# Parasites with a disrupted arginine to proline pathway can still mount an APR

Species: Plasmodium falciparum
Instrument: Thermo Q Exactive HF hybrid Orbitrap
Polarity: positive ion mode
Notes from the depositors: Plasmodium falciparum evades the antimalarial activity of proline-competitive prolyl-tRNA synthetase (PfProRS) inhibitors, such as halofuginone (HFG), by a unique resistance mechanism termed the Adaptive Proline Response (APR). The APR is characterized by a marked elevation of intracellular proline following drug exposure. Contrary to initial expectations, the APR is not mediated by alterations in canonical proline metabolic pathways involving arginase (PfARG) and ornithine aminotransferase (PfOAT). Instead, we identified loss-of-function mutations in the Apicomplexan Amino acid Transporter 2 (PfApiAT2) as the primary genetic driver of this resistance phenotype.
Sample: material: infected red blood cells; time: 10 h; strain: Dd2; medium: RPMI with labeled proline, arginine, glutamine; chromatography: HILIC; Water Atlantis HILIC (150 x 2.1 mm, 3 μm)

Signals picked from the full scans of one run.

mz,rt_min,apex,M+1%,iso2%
157.049,5.28,1.5e6,-,-
170.053,5.28,1.1e6,-,-
85.028,5.28,8.7e5,6,-
163.133,5.28,7.1e5,-,-
83.049,5.28,5.7e5,-,-
300.201,5.28,5.4e5,-,-
283.174,5.28,4.4e5,-,-
505.389,5.28,4.3e5,48,-
118.065,5.28,8.5e5,-,-
196.169,5.29,2.9e6,-,-
99.044,5.29,4.4e5,-,-
139.039,5.29,1.6e6,-,-
102.128,5.29,3.7e5,-,-
158.027,5.30,2.0e6,8,-
141.000,5.30,8.3e5,-,-
81.033,5.30,1.0e6,-,-
74.096,5.30,6.7e5,-,-
127.039,5.31,1.6e6,-,-
170.053,5.31,1.2e6,4,-
109.028,5.31,1.1e6,-,-
151.039,5.31,9.0e5,-,-
85.028,5.31,8.8e5,-,-
111.044,5.33,3.4e6,-,-
145.049,5.33,2.0e6,-,-
157.049,5.33,1.7e6,-,-
123.044,5.33,1.5e6,-,-
95.049,5.33,9.2e5,-,-
118.065,5.33,9.2e5,-,-
206.074,5.33,6.7e5,17,-
115.039,5.33,4.7e5,-,-
286.149,5.33,2.9e6,12,2
139.039,5.33,1.6e6,-,-
151.039,5.33,8.7e5,-,-
616.175,5.33,8.2e5,-,-
141.000,5.34,8.3e5,-,-
100.075,5.35,3.2e6,-,-
196.169,5.35,3.1e6,-,-
264.076,5.36,1.7e6,-,-
168.065,5.36,9.3e5,-,-
83.049,5.36,4.9e5,-,-
269.087,5.36,4.3e5,14,-
195.087,5.36,6.5e5,-,-
95.049,5.37,6.6e5,-,-
197.173,5.37,4.7e5,8,-
141.000,5.38,7.8e5,-,-
193.070,5.38,7.1e5,-,-
123.044,5.38,1.1e6,-,-
111.044,5.39,2.4e6,-,-
158.027,5.39,2.3e6,8,-
145.049,5.39,1.5e6,-,-
139.039,5.39,1.2e6,-,-
127.039,5.39,1.0e6,-,-
118.065,5.39,9.5e5,-,-
193.070,5.39,7.6e5,-,-
210.097,5.39,6.8e5,-,-
100.075,5.40,3.1e6,-,-
145.049,5.40,1.3e6,-,-
165.113,5.41,6.3e5,-,-
250.987,5.42,2.3e6,-,-
228.107,5.42,2.2e6,9,-
279.092,5.42,1.3e6,-,-
233.063,5.42,1.3e6,-,-
193.071,5.42,9.2e5,9,-
172.133,5.42,9.0e5,-,-
210.097,5.42,8.2e5,-,-
74.096,5.42,7.0e5,-,-
195.087,5.42,6.8e5,-,-
236.114,5.42,4.8e5,-,-
527.402,5.42,4.4e5,61,-
214.093,5.42,4.3e5,-,-
80.948,5.42,4.0e5,-,-
97.028,5.43,1.7e6,-,-
111.044,5.43,1.3e6,-,-
145.049,5.43,7.8e5,-,-
141.000,5.44,8.5e5,-,-
233.063,5.44,1.6e6,8,-
141.054,5.44,1.4e6,-,-
204.086,5.44,6.6e5,-,-
100.075,5.45,3.1e6,-,-
296.045,5.45,4.8e5,-,-
168.065,5.46,6.5e5,-,-
195.087,5.47,6.4e5,-,-
196.169,5.47,3.2e6,-,-
118.065,5.47,8.6e5,-,-
141.000,5.47,8.2e5,-,-
193.071,5.47,7.0e5,-,-
157.049,5.47,6.6e5,-,-
158.027,5.48,2.4e6,7,-
147.040,5.49,4.3e5,-,-
199.188,5.50,6.2e5,-,-
100.075,5.50,3.2e6,-,-
168.065,5.50,7.1e5,-,-
216.085,5.51,1.1e6,-,-
126.055,5.51,6.4e5,7,-
186.076,5.52,7.8e5,-,-
165.113,5.52,4.5e5,-,-
141.000,5.53,7.9e5,-,-
168.065,5.53,7.7e5,-,-
186.221,5.53,6.2e5,-,-
774.541,5.54,3.0e6,48,-
138.055,5.54,7.0e5,-,-
137.046,5.55,6.7e5,-,-
216.085,5.56,1.1e6,-,-
186.076,5.57,1.8e6,-,-
138.055,5.57,1.2e6,-,-
83.616,5.57,6.2e5,-,-
788.520,5.57,5.3e5,45,-
244.079,5.58,1.9e6,-,-
141.000,5.58,7.1e5,-,-
118.065,5.59,6.6e5,-,-
205.068,5.59,9.3e5,-,-
83.616,5.59,4.7e5,-,-
738.542,5.60,6.5e5,42,-
790.536,5.60,1.6e6,47,-
792.552,5.60,1.3e6,46,-
163.133,5.60,5.2e5,-,-
344.227,5.60,4.3e5,15,-
83.616,5.61,4.4e5,-,-
152.056,5.61,4.3e5,-,-
794.567,5.61,1.1e6,47,-
722.510,5.61,9.7e5,47,-
796.583,5.61,5.3e5,51,15
205.068,5.62,1.4e6,-,-
186.076,5.62,2.7e6,9,-
138.055,5.62,2.2e6,8,-
222.097,5.62,6.3e5,12,-
126.055,5.62,5.4e5,-,-
152.056,5.62,4.7e5,9,-
198.185,5.63,3.5e6,-,-
770.557,5.63,1.0e6,19,-
168.065,5.63,9.1e5,-,-
216.085,5.63,1.1e6,-,-
782.604,5.63,9.1e5,60,13
118.065,5.63,7.1e5,-,-
158.027,5.64,1.9e6,-,-
141.000,5.64,6.7e5,-,-
730.573,5.64,2.3e6,46,12
754.572,5.64,2.0e6,46,10
728.557,5.64,2.0e6,46,-
742.527,5.64,1.4e6,16,-
82.279,5.66,4.6e5,-,-
124.087,5.66,2.6e6,-,-
196.169,5.66,2.4e6,-,-
726.542,5.66,1.8e6,44,-
205.068,5.67,2.1e6,6,2
738.505,5.67,1.4e6,46,-
700.525,5.67,9.6e5,38,-
770.565,5.67,5.2e5,52,-
136.062,5.68,1.3e6,5,-
746.568,5.68,3.4e6,43,11
158.027,5.68,1.8e6,-,-
196.169,5.70,2.5e6,-,-
198.185,5.70,3.5e6,-,-
732.552,5.70,4.1e5,43,13
721.545,5.70,3.7e5,19,-
205.068,5.71,2.0e6,-,-
79.836,5.71,6.8e5,-,-
577.518,5.72,4.5e5,38,-
79.836,5.72,5.8e5,-,-
204.086,5.74,9.9e5,-,-
714.505,5.74,5.5e5,48,-
690.505,5.75,8.0e5,40,-
118.065,5.75,6.0e5,-,-
304.299,5.75,4.9e5,26,-
704.558,5.75,4.0e5,44,10
692.521,5.77,4.6e5,42,12
328.320,5.77,7.0e5,21,-
118.065,5.77,6.8e5,-,-
196.169,5.78,2.8e6,-,-
216.085,5.78,9.6e5,-,-
163.133,5.78,6.3e5,-,-
100.075,5.79,2.5e6,-,-
124.087,5.81,2.8e6,-,-
788.541,5.81,2.7e6,45,-
244.079,5.81,2.1e6,-,-
263.073,5.81,1.5e6,11,3
790.558,5.81,7.5e5,54,8
314.304,5.81,6.0e5,18,-
118.065,5.82,6.8e5,-,-
100.075,5.82,2.8e6,-,-
204.086,5.83,1.4e6,-,-
118.065,5.83,7.1e5,-,-
368.424,5.84,3.0e6,28,4
186.221,5.84,1.4e6,-,-
74.096,5.84,5.0e5,-,-
158.027,5.85,2.2e6,6,-
141.000,5.85,7.6e5,-,-
615.178,5.86,2.5e6,35,6
263.073,5.86,1.3e6,-,-
228.268,5.86,4.6e5,18,-
286.310,5.86,4.0e5,25,-
204.086,5.86,1.4e6,-,-
216.085,5.86,1.0e6,-,-
126.055,5.86,4.5e5,-,-
196.169,5.87,2.9e6,-,-
244.263,5.87,1.5e6,-,-
124.087,5.88,2.8e6,-,-
301.292,5.88,1.4e6,-,-
74.096,5.88,5.6e5,-,-
358.367,5.89,3.0e6,23,3
340.393,5.89,6.8e5,26,-
118.065,5.89,6.4e5,-,-
388.253,5.89,5.8e5,18,-
158.027,5.89,1.9e6,-,-
100.075,5.90,2.9e6,-,-
244.263,5.90,2.0e6,16,2
198.128,5.90,7.7e5,16,-
126.055,5.90,3.7e5,-,-
172.133,5.90,7.5e5,-,-
118.065,5.91,7.8e5,-,-
200.237,5.91,4.0e5,-,-
286.273,5.92,4.4e5,-,-
242.284,5.92,1.1e6,-,-
196.169,5.93,2.9e6,-,-
244.079,5.93,1.8e6,-,-
330.299,5.93,8.4e5,21,-
163.133,5.93,7.7e5,-,-
118.065,5.93,6.5e5,-,-
258.278,5.93,4.9e5,18,-
74.096,5.93,5.8e5,-,-
304.284,5.93,5.5e5,-,-
118.065,5.94,6.4e5,-,-
158.027,5.94,2.0e6,-,-
141.000,5.94,7.1e5,-,-
202.216,5.94,6.2e5,-,-
100.075,5.95,2.9e6,-,-
302.304,5.95,3.2e6,19,-
196.169,5.95,3.0e6,-,-
186.221,5.95,1.8e6,-,-
312.362,5.95,9.4e5,22,-
330.336,5.95,4.9e5,26,-
200.237,5.95,4.3e5,-,-
202.216,5.96,7.5e5,14,-
272.294,5.96,7.4e5,19,-
187.225,5.96,6.9e5,-,-
172.133,5.97,7.4e5,-,-
130.159,5.98,3.4e6,11,-
196.169,5.99,3.3e6,14,-
100.075,5.99,3.2e6,-,-
124.087,5.99,2.6e6,-,-
118.065,5.99,7.2e5,-,-
230.247,6.00,7.5e5,16,-
74.096,6.00,5.6e5,-,-
195.087,6.00,5.2e5,-,-
293.083,6.00,4.5e5,-,-
100.075,6.00,2.9e6,-,-
284.330,6.00,8.8e5,20,-
370.367,6.00,3.8e5,-,-
158.027,6.00,2.0e6,7,-
202.216,6.00,7.2e5,-,-
216.085,6.01,1.1e6,-,-
141.000,6.01,6.8e5,-,-
118.065,6.02,6.7e5,-,-
368.351,6.03,6.2e5,21,-
608.391,6.03,4.6e5,39,10
231.170,6.03,4.0e5,-,-
244.263,6.03,1.5e6,-,-
118.065,6.04,7.0e5,-,-
196.169,6.05,3.1e6,-,-
100.075,6.05,3.0e6,-,-
158.027,6.05,1.7e6,-,-
216.085,6.06,9.8e5,-,-
217.154,6.06,9.7e5,11,-
217.154,6.08,7.5e5,-,-
342.336,6.09,7.4e5,24,-
580.300,6.09,4.3e5,31,-
554.286,6.10,2.3e6,31,-
196.169,6.11,3.1e6,14,1
203.139,6.11,6.6e5,-,-
100.075,6.11,3.1e6,-,-
556.302,6.11,2.4e6,30,-
246.094,6.11,1.7e6,10,-
131.162,6.11,1.3e6,4,-
118.065,6.11,7.0e5,-,-
199.188,6.11,6.1e5,6,-
552.269,6.12,9.2e5,28,-
141.000,6.12,5.8e5,-,-
224.112,6.13,5.6e5,-,-
216.085,6.13,1.1e6,-,-
203.139,6.13,1.1e6,-,-
163.133,6.13,6.7e5,-,-
432.279,6.13,4.1e5,22,-
118.065,6.14,6.5e5,-,-
508.302,6.14,2.4e6,27,5
203.139,6.15,1.4e6,-,-
528.271,6.16,4.2e5,35,-
195.087,6.17,5.0e5,-,-
506.287,6.17,4.2e5,27,-
158.027,6.17,1.9e6,-,-
74.096,6.18,5.7e5,-,-
124.087,6.18,2.2e6,-,-
203.139,6.18,1.7e6,10,-
279.093,6.18,1.1e6,-,-
482.287,6.18,4.8e5,24,-
100.075,6.19,3.0e6,-,-
118.065,6.19,6.9e5,-,-
141.000,6.19,6.6e5,-,-
131.162,6.21,5.9e5,-,-
203.139,6.22,1.3e6,-,-
144.982,6.22,8.3e5,-,-
365.104,6.22,5.5e5,14,-
195.087,6.22,4.9e5,-,-
158.027,6.24,1.9e6,-,-
141.000,6.24,6.7e5,-,-
118.065,6.24,6.6e5,-,-
74.096,6.24,6.4e5,-,-
152.070,6.24,5.9e5,-,-
124.087,6.26,2.1e6,-,-
146.980,6.26,1.4e6,-,-
171.149,6.27,4.0e5,-,-
196.169,6.27,3.3e6,-,-
100.075,6.27,3.2e6,-,-
369.383,6.27,4.7e5,27,-
152.070,6.28,9.8e5,-,-
74.096,6.28,6.1e5,-,-
144.982,6.28,3.1e6,-,-
102.128,6.28,3.7e5,-,-
118.065,6.28,6.6e5,-,-
124.087,6.29,2.1e6,-,-
141.000,6.30,6.0e5,-,-
100.075,6.31,3.2e6,-,-
130.159,6.31,2.5e6,-,-
152.070,6.31,1.3e6,-,-
199.188,6.31,5.8e5,7,-
195.087,6.31,5.2e5,-,-
235.180,6.31,1.6e6,15,1
530.323,6.31,7.6e5,31,5
127.073,6.31,4.9e5,-,-
158.027,6.32,1.9e6,-,-
263.073,6.32,8.7e5,11,-
118.065,6.32,6.7e5,-,-
141.000,6.32,6.3e5,-,-
187.225,6.32,2.0e6,-,-
235.180,6.33,1.7e6,-,-
146.980,6.33,9.9e5,-,-
196.169,6.33,3.2e6,-,-
171.084,6.33,2.3e6,4,-
144.982,6.34,2.1e6,-,-
526.292,6.34,4.8e5,34,-
130.159,6.34,2.1e6,-,-
528.308,6.35,5.4e5,30,-
74.096,6.35,7.0e5,-,-
199.189,6.35,5.5e5,8,-
502.292,6.36,1.7e6,29,5
146.980,6.36,8.8e5,-,-
163.133,6.36,8.3e5,-,-
480.307,6.38,5.3e5,29,4
172.133,6.39,4.9e5,-,-
195.087,6.39,4.8e5,-,-
196.169,6.39,3.1e6,14,-
100.075,6.39,3.0e6,-,-
124.087,6.39,2.2e6,-,-
236.114,6.39,6.1e5,-,-
265.089,6.41,1.8e6,10,-
171.084,6.41,1.2e6,-,-
158.027,6.42,1.5e6,-,-
118.065,6.42,5.8e5,-,-
251.175,6.42,4.2e5,-,-
171.084,6.43,1.0e6,-,-
163.133,6.43,7.6e5,-,-
100.075,6.44,2.9e6,-,-
100.075,6.45,3.0e6,-,-
158.027,6.45,1.9e6,7,-
216.085,6.45,1.1e6,-,-
195.087,6.45,4.5e5,-,-
196.169,6.46,3.3e6,-,-
118.065,6.46,6.3e5,-,-
146.980,6.47,6.5e5,-,-
195.036,6.47,3.9e5,-,-
124.087,6.47,2.3e6,-,-
195.087,6.47,4.8e5,-,-
100.075,6.48,3.0e6,-,-
144.982,6.49,1.4e6,-,-
146.980,6.49,6.7e5,-,-
195.087,6.49,5.0e5,-,-
156.138,6.49,3.7e5,-,-
102.128,6.50,6.3e5,-,-
101.071,6.50,3.8e5,-,-
194.115,6.50,6.7e5,11,-
199.188,6.50,6.0e5,-,-
158.027,6.51,1.4e6,-,-
74.096,6.51,7.3e5,-,-
124.087,6.52,2.5e6,-,-
165.113,6.52,1.4e6,-,-
118.065,6.52,6.0e5,-,-
163.133,6.53,7.8e5,-,-
102.128,6.53,5.5e5,-,-
124.087,6.53,3.0e6,-,-
100.075,6.53,2.9e6,-,-
143.118,6.53,7.1e5,8,-
385.378,6.53,6.9e5,24,-
195.087,6.53,5.1e5,-,-
141.000,6.54,7.1e5,-,-
118.065,6.54,5.8e5,-,-
144.982,6.55,1.3e6,-,-
130.159,6.55,1.1e6,-,-
163.133,6.55,8.3e5,-,-
124.087,6.55,3.3e6,-,-
156.138,6.56,6.4e5,11,-
146.980,6.56,6.0e5,-,-
